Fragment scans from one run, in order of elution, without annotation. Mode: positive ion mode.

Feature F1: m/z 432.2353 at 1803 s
184.028(0.03), 219.172(0.07), 298.367(0.03), 299.362(0.04), 306.270(0.12), 311.258(0.38), 312.257(0.94), 313.297(0.14), 318.789(0.04), 320.905(0.13), 322.854(0.09), 343.039(0.03), 343.924(0.10), 345.198(0.04), 375.276(0.06), 376.232(0.19), 397.314(0.06), 413.468(0.09), 414.314(0.49), 415.211(1.00), 417.258(0.03), 423.701(0.05)

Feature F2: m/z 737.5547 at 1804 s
184.009(1.00), 185.002(0.16), 263.191(0.27), 475.221(0.10), 482.328(0.06), 483.402(0.09), 496.344(0.15), 497.343(0.24), 552.573(0.15), 578.613(0.09), 596.536(0.11), 597.524(0.05), 601.533(0.07), 639.512(0.13), 663.542(0.06), 681.499(0.22), 691.404(0.14), 694.251(0.05), 702.667(0.08), 719.488(0.71), 720.524(0.30), 728.672(0.07)

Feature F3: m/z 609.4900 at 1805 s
237.149(0.01), 279.251(0.01), 281.054(0.03), 298.265(1.00), 299.271(0.53), 300.266(0.03), 337.178(0.06), 338.151(0.03), 355.011(0.04), 370.983(0.04), 497.231(0.01), 535.482(0.01), 552.477(0.02), 553.338(0.17), 554.343(0.02), 590.501(0.16), 591.493(0.26), 592.492(0.05)

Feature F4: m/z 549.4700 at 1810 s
210.099(0.01), 211.114(0.02), 219.125(0.20), 220.111(0.13), 237.170(0.02), 244.226(0.01), 265.166(0.01), 270.227(1.00), 271.208(0.83), 271.887(0.03), 288.244(0.02), 289.202(0.01), 305.153(0.09), 306.165(0.08), 313.216(0.02), 437.219(0.02), 475.392(0.01), 492.442(0.04), 493.328(0.35), 531.443(0.12), 532.434(0.03), 540.890(0.03)

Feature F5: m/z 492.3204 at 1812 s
210.138(0.15), 211.117(0.04), 226.265(0.02), 227.198(0.06), 254.252(0.02), 270.257(0.32), 275.269(0.02), 286.242(0.23), 288.278(0.10), 379.240(0.02), 380.196(0.03), 418.287(0.02), 419.311(0.03), 422.279(0.02), 435.185(0.12), 436.261(0.46), 456.376(0.04), 473.446(0.11), 474.405(0.43), 475.324(1.00), 483.265(0.06), 484.024(0.02)

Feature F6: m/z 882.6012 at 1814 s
183.994(0.14), 283.021(0.17), 313.357(0.09), 600.583(0.08), 601.513(0.11), 621.500(0.22), 622.486(1.00), 623.582(0.29), 626.557(0.06), 627.613(0.12), 683.569(0.16), 723.546(0.07), 784.633(0.07), 795.643(0.27), 822.560(0.05), 824.774(0.06), 836.637(0.09), 847.654(0.08), 849.533(0.07), 864.583(0.90), 865.681(0.29), 882.607(0.38)

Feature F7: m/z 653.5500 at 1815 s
341.305(0.03), 367.302(0.02), 369.278(0.02), 541.264(0.10), 542.275(0.02), 597.336(1.00), 598.328(0.17), 635.526(0.02), 653.559(0.04)

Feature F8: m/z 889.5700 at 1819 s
255.171(0.10), 282.963(0.27), 284.016(0.08), 285.099(0.04), 341.242(0.04), 487.294(0.03), 505.250(0.35), 605.471(0.08), 606.586(0.03), 607.639(0.11), 627.634(0.13), 628.640(0.19), 629.561(1.00), 647.546(0.04), 690.599(0.04), 704.692(0.04), 845.644(0.06), 853.561(0.04), 854.603(0.05), 860.640(0.04), 871.617(0.41), 872.548(0.04)

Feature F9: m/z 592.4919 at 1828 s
265.159(0.03), 298.267(1.00), 299.298(0.04), 316.303(0.02), 321.166(0.20), 382.293(0.01), 536.322(0.03), 574.481(0.40), 575.318(0.08)

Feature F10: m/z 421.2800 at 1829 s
154.950(0.11), 251.060(0.03), 267.285(0.04), 276.131(0.03), 277.170(0.04), 291.100(0.05), 292.110(0.06), 295.173(0.03), 308.133(0.27), 309.114(0.74), 321.161(0.13), 322.172(0.07), 350.170(1.00), 351.177(0.17), 364.128(0.07), 365.197(0.50), 385.276(0.03), 391.357(0.04), 393.266(0.05), 402.375(0.03), 403.276(0.43), 404.324(0.08)

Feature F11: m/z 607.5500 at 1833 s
265.207(0.02), 266.202(0.03), 267.228(0.01), 298.271(0.03), 495.272(0.11), 515.330(0.01), 551.304(1.00), 551.975(0.06)

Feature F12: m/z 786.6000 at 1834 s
183.999(1.00), 184.965(0.02), 504.344(0.02), 520.306(0.03), 522.309(0.09), 601.515(0.26), 606.496(0.02), 627.509(0.02), 629.614(0.03), 632.558(0.05), 645.504(0.14), 649.586(0.02), 674.168(0.01), 688.652(0.01), 727.601(0.01), 750.635(0.01), 751.583(0.01), 768.568(0.50), 769.511(0.06)

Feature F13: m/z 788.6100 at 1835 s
184.008(0.18), 313.185(0.01), 513.339(0.02), 589.646(0.01), 603.537(1.00), 604.449(0.02), 647.505(0.02), 770.580(0.30), 771.524(0.01), 788.599(0.01)

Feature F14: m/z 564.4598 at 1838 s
221.085(0.02), 254.231(0.01), 265.103(0.10), 270.256(1.00), 271.342(0.03), 288.335(0.01), 316.314(0.04), 321.157(0.04), 332.286(0.02), 458.266(0.01), 507.443(0.01), 508.413(0.45), 509.324(0.02), 528.360(0.09), 546.450(0.23), 547.392(0.03)

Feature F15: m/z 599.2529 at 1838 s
203.108(0.03), 225.139(0.32), 269.166(0.08), 270.225(0.01), 271.287(0.01), 287.238(0.01), 311.232(0.02), 313.231(0.94), 314.217(0.02), 339.920(0.17), 343.287(0.03), 367.344(0.02), 475.321(0.01), 525.326(0.01), 542.591(0.02), 543.319(0.13), 571.474(0.01), 581.247(0.16), 582.179(1.00), 582.831(0.02)

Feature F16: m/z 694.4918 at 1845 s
183.998(0.21), 184.952(0.03), 298.306(0.01), 311.277(0.03), 319.258(0.03), 337.293(0.08), 426.235(0.01), 509.526(0.02), 514.515(0.07), 532.506(0.02), 560.410(0.02), 580.321(0.02), 582.310(0.04), 607.371(1.00), 608.412(0.01), 620.425(0.02), 637.641(0.05), 638.383(0.28), 659.528(0.03), 666.642(0.01), 676.525(0.22), 677.461(0.05)

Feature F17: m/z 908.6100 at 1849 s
283.103(0.15), 286.994(0.04), 607.543(0.06), 625.545(0.02), 626.594(0.07), 627.462(0.03), 628.613(0.05), 643.533(0.02), 647.560(0.19), 648.524(1.00), 649.692(0.08), 650.535(0.13), 665.546(0.03), 666.449(0.05), 723.623(0.02), 748.686(0.03), 849.812(0.03), 864.613(0.03), 873.715(0.04), 879.696(0.11), 890.656(0.20), 891.687(0.06)

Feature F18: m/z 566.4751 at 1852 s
270.236(0.02), 271.231(0.01), 272.248(0.01), 288.305(0.01), 295.123(0.04), 298.270(0.29), 299.243(0.01), 316.258(0.06), 356.200(0.02), 440.320(0.01), 509.362(0.01), 510.353(0.04), 511.314(0.01), 528.394(0.01), 530.366(0.01), 531.310(0.01), 548.467(0.35), 549.441(0.04), 566.481(1.00)

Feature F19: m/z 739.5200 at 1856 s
154.959(0.14), 184.048(0.39), 210.953(0.21), 247.234(0.25), 265.181(0.52), 285.260(0.25), 303.211(0.37), 321.243(0.18), 375.198(0.19), 376.152(0.15), 401.191(0.33), 419.269(0.23), 457.268(0.22), 475.209(0.41), 598.508(0.28), 599.559(0.16), 603.617(1.00), 641.608(0.14), 680.465(0.12), 683.499(0.26), 721.505(0.71), 722.570(0.17)

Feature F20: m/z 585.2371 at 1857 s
211.138(0.03), 297.145(0.02), 298.261(0.02), 339.955(0.02), 473.193(0.12), 529.279(1.00), 566.564(0.01), 567.619(0.06), 568.237(0.12)

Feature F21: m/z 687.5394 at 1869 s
184.018(1.00), 631.427(0.01), 669.553(0.18), 670.450(0.03)

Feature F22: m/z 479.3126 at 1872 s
95.085(0.02), 109.102(0.02), 124.999(0.03), 126.919(0.02), 183.814(0.02), 184.072(0.03), 201.256(0.02), 211.111(0.06), 227.253(0.02), 232.048(0.02), 233.152(0.05), 256.848(0.02), 267.171(0.05), 286.323(0.02), 348.188(0.02), 349.179(0.19), 367.107(0.72), 367.188(1.00), 405.256(0.02), 423.170(0.26), 423.252(0.15), 479.312(0.68)

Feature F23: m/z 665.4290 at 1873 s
443.264(0.05), 459.267(0.01), 499.328(0.04), 553.319(0.04), 591.375(0.11), 609.345(0.55), 610.028(0.02), 647.414(1.00), 648.195(0.05)

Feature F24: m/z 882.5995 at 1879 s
183.996(0.12), 282.983(0.24), 287.016(0.08), 600.610(0.08), 621.552(0.14), 622.502(1.00), 623.547(0.18), 627.594(0.09), 683.625(0.10), 695.519(0.07), 697.500(0.09), 723.544(0.11), 724.557(0.24), 740.341(0.08), 778.569(0.07), 779.576(0.30), 795.486(0.25), 808.638(0.07), 823.722(0.08), 836.623(0.11), 864.518(0.67), 865.450(0.19)

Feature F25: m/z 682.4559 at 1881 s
184.014(0.05), 264.281(0.04), 319.161(0.03), 364.305(0.06), 395.388(0.02), 396.355(0.03), 502.472(0.11), 520.543(0.04), 541.562(0.02), 548.425(0.02), 569.350(0.03), 570.314(0.14), 592.324(0.02), 623.464(0.04), 625.447(0.12), 626.365(1.00), 627.068(0.05), 648.436(0.09), 664.491(0.17), 665.486(0.12), 673.595(0.06), 674.551(0.02)

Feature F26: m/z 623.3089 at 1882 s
184.064(0.02), 249.186(0.02), 267.188(0.32), 321.959(0.14), 339.266(0.01), 356.984(0.02), 511.236(0.10), 567.293(1.00), 567.903(0.05), 604.774(0.02), 606.184(0.57)

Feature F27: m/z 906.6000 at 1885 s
183.942(0.06), 283.111(0.23), 603.746(0.07), 624.527(0.11), 628.596(0.05), 633.655(0.10), 645.718(0.12), 646.522(0.63), 648.544(0.09), 695.176(0.05), 707.720(0.06), 721.857(0.05), 788.703(0.06), 819.586(0.05), 821.542(0.07), 832.781(0.08), 846.768(0.12), 847.794(0.05), 850.662(0.07), 862.599(0.06), 888.643(1.00), 889.666(0.25)

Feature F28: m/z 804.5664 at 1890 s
184.038(0.13), 605.586(1.00), 606.298(0.04), 619.582(0.10), 770.696(0.01), 786.625(0.15), 787.592(0.01)

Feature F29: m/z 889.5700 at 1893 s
282.953(0.21), 283.967(0.09), 285.074(0.09), 341.347(0.03), 344.183(0.03), 505.213(0.41), 604.596(0.03), 605.423(0.06), 606.500(0.04), 607.607(0.13), 627.584(0.12), 628.519(0.28), 629.560(1.00), 704.617(0.06), 829.387(0.04), 843.538(0.04), 845.777(0.04), 853.691(0.05), 854.632(0.05), 860.735(0.04), 871.576(0.38), 872.519(0.14)

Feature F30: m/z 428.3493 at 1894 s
185.095(0.01), 242.994(0.13), 270.259(0.04), 288.248(0.20), 298.999(0.78), 309.239(0.03), 311.265(0.05), 316.248(0.02), 318.771(0.02), 340.962(0.03), 353.674(0.05), 355.025(1.00), 371.265(0.01), 372.235(0.02), 409.437(0.04), 410.454(0.17), 411.281(0.15), 428.349(0.08)

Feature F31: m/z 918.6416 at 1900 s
399.095(0.10), 455.218(0.09), 511.280(0.19), 563.349(0.01), 565.152(0.90), 567.324(0.04), 619.869(0.02), 621.172(1.00), 621.871(0.04), 622.839(0.01), 623.543(0.07), 676.130(0.05), 677.262(0.67), 732.721(0.03), 733.386(0.17), 900.503(0.04)

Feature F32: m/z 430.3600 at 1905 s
243.236(0.03), 244.114(0.06), 245.089(0.04), 298.288(0.08), 299.338(0.11), 300.230(0.26), 301.112(0.30), 311.253(1.00), 312.239(0.03), 318.828(0.10), 320.881(0.18), 328.234(0.03), 340.956(0.05), 342.005(0.13), 343.084(0.05), 356.339(0.29), 357.176(0.47), 374.339(0.06), 394.309(0.04), 411.282(0.04), 412.334(0.38), 413.196(0.22)

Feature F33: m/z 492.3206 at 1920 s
183.991(0.04), 210.123(0.03), 236.176(0.07), 252.314(0.02), 254.252(0.04), 264.216(0.16), 270.287(0.10), 286.195(0.12), 316.245(0.02), 419.303(0.04), 435.260(0.10), 436.245(0.39), 437.214(0.09), 445.276(0.12), 446.312(0.09), 447.306(0.02), 455.324(0.06), 456.330(0.05), 473.379(0.09), 474.457(0.92), 475.294(1.00), 475.944(0.06)

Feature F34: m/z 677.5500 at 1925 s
184.013(1.00), 185.015(0.32), 186.038(0.13), 603.367(0.01), 617.456(0.02), 621.365(0.09), 659.544(0.21), 660.453(0.04)

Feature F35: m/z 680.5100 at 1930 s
184.013(1.00), 184.995(0.31), 185.997(0.15), 262.272(0.01), 500.560(0.02), 518.562(0.01), 568.405(0.01), 623.620(0.02), 624.410(0.14), 662.477(0.05), 663.488(0.02), 680.512(0.03)

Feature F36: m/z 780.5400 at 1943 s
184.029(1.00), 184.982(0.24), 186.012(0.08), 469.418(0.01), 529.456(0.05), 530.388(0.03), 547.394(0.21), 548.379(0.13), 550.486(0.01), 578.433(0.01), 593.409(0.10), 621.492(0.01), 622.441(0.04), 638.486(0.03), 639.514(0.05), 650.543(0.01), 721.550(0.02), 734.550(0.02), 761.824(0.01), 762.620(0.08), 763.628(0.02), 771.652(0.01)

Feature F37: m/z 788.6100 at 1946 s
184.018(0.27), 184.986(0.01), 504.331(0.01), 513.346(0.01), 522.341(0.11), 603.524(1.00), 604.139(0.04), 647.505(0.02), 770.589(0.11)

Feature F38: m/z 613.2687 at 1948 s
221.230(0.01), 239.186(0.43), 269.191(0.02), 298.344(0.02), 327.282(0.06), 339.985(0.19), 539.438(0.01), 556.397(0.02), 557.349(0.07), 594.611(0.04), 595.609(0.14), 596.262(1.00)

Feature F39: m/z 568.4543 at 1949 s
297.115(0.06), 298.283(1.00), 299.249(0.04), 316.289(0.02), 511.255(0.02), 512.270(0.12), 522.430(0.01), 550.467(0.05), 551.525(0.02)

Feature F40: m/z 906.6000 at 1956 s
283.169(0.36), 286.956(0.13), 309.300(0.18), 492.364(0.20), 546.272(0.17), 605.752(0.17), 627.570(0.12), 646.655(0.75), 648.470(0.12), 650.564(0.21), 676.525(0.11), 695.493(0.16), 816.520(0.15), 821.657(0.12), 850.596(0.18), 853.034(0.12), 860.620(0.24), 870.682(0.17), 871.944(0.25), 877.710(0.15), 888.832(1.00), 889.771(0.53)

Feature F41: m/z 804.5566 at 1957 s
184.011(0.41), 184.831(0.01), 605.553(1.00), 606.167(0.05), 619.591(0.18), 785.657(0.01), 786.642(0.05)

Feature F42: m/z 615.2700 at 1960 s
221.234(0.03), 239.202(0.27), 240.232(0.11), 241.238(0.09), 339.920(0.05), 341.189(0.04), 341.949(0.12), 597.443(0.18), 598.317(1.00), 606.963(0.03)

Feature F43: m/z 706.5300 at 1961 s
183.999(1.00), 184.988(0.25), 185.991(0.10), 331.331(0.01), 339.974(0.05), 349.305(0.03), 496.194(0.01), 552.152(0.01), 566.076(0.01), 580.262(0.01), 594.211(0.02), 622.233(0.01), 650.387(0.04), 688.555(0.02)

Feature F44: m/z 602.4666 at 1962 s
263.183(0.04), 265.197(0.08), 313.238(0.12), 314.224(0.09), 315.241(0.05), 319.244(0.05), 321.289(0.03), 341.349(0.05), 342.310(0.04), 345.207(0.06), 346.231(0.06), 476.294(0.07), 528.424(0.04), 529.398(0.05), 545.190(0.04), 546.351(0.15), 566.352(0.03), 567.354(0.05), 570.494(1.00), 584.429(0.18), 585.390(0.12), 593.582(0.17)

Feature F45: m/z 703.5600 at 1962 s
184.019(1.00), 185.020(0.20), 186.019(0.07), 449.441(0.01), 644.596(0.01), 685.546(0.13)

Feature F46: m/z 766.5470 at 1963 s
183.989(1.00), 184.851(0.03), 341.281(0.02), 364.238(0.02), 375.265(0.02), 377.300(0.03), 403.252(0.05), 406.320(0.03), 482.317(0.02), 581.578(0.02), 583.423(0.03), 607.486(0.02), 625.514(0.44), 635.469(0.02), 636.467(0.03), 661.356(0.01), 668.517(0.03), 679.505(0.03), 706.470(0.04), 707.525(0.03), 748.493(0.18), 749.479(0.13)

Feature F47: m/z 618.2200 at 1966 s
277.282(0.01), 279.268(0.02), 280.201(0.03), 327.279(0.01), 333.235(0.02), 339.263(0.02), 341.257(0.11), 342.329(0.04), 401.242(0.01), 529.263(0.07), 544.495(0.01), 558.412(0.01), 561.388(0.05), 562.386(0.08), 574.417(0.02), 582.453(0.02), 583.438(0.02), 599.494(0.06), 600.707(0.21), 601.335(1.00), 602.182(0.02), 609.612(0.02)

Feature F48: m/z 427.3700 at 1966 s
111.000(0.02), 128.999(0.07), 141.141(0.01), 185.058(0.47), 203.063(0.16), 269.143(0.54), 270.215(0.07), 287.163(0.10), 297.128(0.25), 315.209(1.00), 371.280(0.04), 409.280(0.03)

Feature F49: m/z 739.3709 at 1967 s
93.069(0.01), 95.085(0.04), 97.101(0.02), 98.984(0.02), 109.100(0.03), 121.101(0.04), 124.999(0.01), 135.116(0.02), 136.998(0.01), 149.132(0.02), 155.009(0.19), 184.072(1.00), 185.076(0.15), 186.077(0.01), 195.041(0.01), 211.035(0.10), 247.241(0.01), 265.251(0.03), 303.267(0.02), 401.241(0.01)

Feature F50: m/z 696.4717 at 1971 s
95.085(0.01), 109.101(0.02), 184.072(0.25), 185.076(0.05), 186.076(0.03), 250.252(0.18), 254.247(0.02), 262.251(1.00), 264.266(0.02), 272.256(0.05), 280.262(0.07), 311.295(0.02), 363.170(0.02), 364.171(0.02), 472.194(0.02), 504.467(0.03), 516.476(0.10), 518.487(0.04), 528.259(0.04), 534.485(0.02), 584.320(0.06), 640.381(0.06)

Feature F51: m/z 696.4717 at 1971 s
184.098(0.03), 185.068(0.01), 245.255(0.01), 262.217(0.07), 272.201(0.02), 420.222(0.02), 476.332(0.02), 504.485(0.06), 516.486(1.00), 517.885(0.01), 518.513(0.11), 534.501(0.41), 584.330(0.03), 622.434(0.01), 633.398(0.02), 639.443(0.04), 640.406(0.33), 648.432(0.03), 678.578(0.08), 679.449(0.69)

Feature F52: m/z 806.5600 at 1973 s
184.003(1.00), 185.009(0.17), 186.019(0.06), 480.366(0.01), 535.598(0.01), 537.264(0.03), 605.579(0.06), 606.534(0.10), 607.559(0.41), 619.561(0.04), 620.698(0.02), 621.542(0.17), 647.479(0.02), 648.555(0.02), 649.483(0.01), 650.550(0.03), 652.502(0.02), 661.585(0.03), 665.597(0.04), 747.562(0.02), 788.579(0.17), 789.593(0.03)

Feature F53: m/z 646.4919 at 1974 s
95.085(0.03), 102.127(0.03), 104.038(0.02), 132.138(0.38), 159.930(0.02), 165.085(0.02), 184.072(0.25), 196.181(0.02), 201.148(0.02), 205.765(0.02), 233.150(0.06), 233.188(0.04), 267.153(0.03), 284.195(0.02), 337.230(0.04), 345.028(0.02), 479.233(0.10), 489.561(0.03), 535.295(0.71), 591.357(1.00)

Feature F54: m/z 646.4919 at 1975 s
132.154(0.02), 184.067(0.02), 337.251(0.04), 535.366(0.09), 573.378(0.01), 582.574(0.01), 590.407(0.03), 591.390(1.00), 600.583(0.06), 611.448(0.02), 628.459(0.10), 629.425(0.04), 637.636(0.03)

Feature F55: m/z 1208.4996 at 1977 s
511.422(0.11), 625.500(0.09), 635.511(0.09), 675.432(0.09), 680.485(0.14), 687.345(0.10), 727.432(0.11), 731.647(0.22), 744.524(0.12), 753.108(0.10), 832.742(0.12), 837.260(0.13), 930.602(0.10), 986.761(0.10), 1023.690(0.14), 1055.014(0.13), 1134.690(0.10), 1138.016(0.10), 1164.632(0.10), 1190.099(0.54), 1190.927(1.00), 1191.731(0.10)

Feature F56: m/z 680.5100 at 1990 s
104.106(0.01), 124.999(0.04), 184.072(1.00), 185.076(0.27), 186.077(0.13), 205.157(0.02), 418.220(0.01), 484.266(0.01), 494.250(0.01), 550.311(0.02), 568.324(0.01)

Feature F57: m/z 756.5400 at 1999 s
184.007(1.00), 184.984(0.30), 186.014(0.11), 255.191(0.08), 469.375(0.01), 528.426(0.01), 615.552(0.05), 697.496(0.04), 721.466(0.01), 738.490(0.04), 739.484(0.02)

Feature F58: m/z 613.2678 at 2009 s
239.187(0.38), 327.227(0.02), 339.989(0.16), 557.349(0.04), 594.406(0.01), 596.180(1.00)

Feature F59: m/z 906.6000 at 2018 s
228.151(0.18), 309.256(0.12), 550.800(0.14), 604.620(0.16), 645.598(0.13), 646.527(1.00), 648.523(0.14), 679.550(0.15), 768.654(0.15), 807.579(0.18), 808.642(0.16), 832.656(0.23), 846.675(0.34), 847.657(0.17), 850.507(0.17), 862.618(0.13), 870.753(0.37), 871.802(0.14), 874.624(0.14), 877.524(0.27), 888.755(0.86), 889.665(0.43)

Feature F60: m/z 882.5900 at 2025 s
184.002(1.00), 184.992(0.26), 186.066(0.07), 282.936(0.08), 551.355(0.03), 556.678(0.04), 557.522(0.09), 558.550(0.14), 570.408(0.04), 600.571(0.07), 601.542(0.03), 619.628(0.04), 621.589(0.08), 622.513(0.38), 623.533(0.04), 697.555(0.05), 699.586(0.04), 795.501(0.07), 847.601(0.03), 864.505(0.29), 865.513(0.05), 873.068(0.03)

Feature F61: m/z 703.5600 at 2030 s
184.015(1.00), 185.027(0.22), 186.067(0.07), 366.416(0.02), 565.837(0.01), 647.495(0.02), 673.802(0.01), 685.610(0.16), 695.675(0.02)

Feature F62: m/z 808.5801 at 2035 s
184.021(1.00), 184.992(0.04), 222.014(0.02), 482.333(0.19), 537.376(0.12), 606.449(0.03), 621.448(0.15), 622.555(0.02), 623.494(0.04), 648.474(0.06), 649.448(0.28), 650.460(0.47), 654.647(0.03), 666.446(0.11), 667.574(0.07), 677.483(0.05), 678.475(0.12), 694.472(0.02), 749.537(0.03), 762.565(0.05), 790.566(0.73), 791.576(0.03)

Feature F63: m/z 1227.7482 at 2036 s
520.554(0.22), 732.451(0.19), 752.595(0.19), 844.676(0.35), 862.530(0.26), 874.505(0.18), 900.698(0.38), 912.572(0.17), 929.292(0.19), 930.419(0.33), 985.526(0.33), 986.620(0.43), 1006.729(0.55), 1008.665(0.25), 1024.677(0.65), 1042.684(0.35), 1065.790(0.36), 1098.424(0.22), 1154.690(0.30), 1164.873(0.42), 1192.778(0.22), 1209.748(1.00)

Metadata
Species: Homo sapiens
Instrument: LTQ Orbitrap Velos
Preparation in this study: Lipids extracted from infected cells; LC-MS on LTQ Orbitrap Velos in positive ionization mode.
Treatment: mock infection
Dose: MOI 5
Strain: 2B4
Material: cells
Method: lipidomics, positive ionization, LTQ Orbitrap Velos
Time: 48 h post-infection
Project: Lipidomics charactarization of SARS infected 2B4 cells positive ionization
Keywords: proteomics
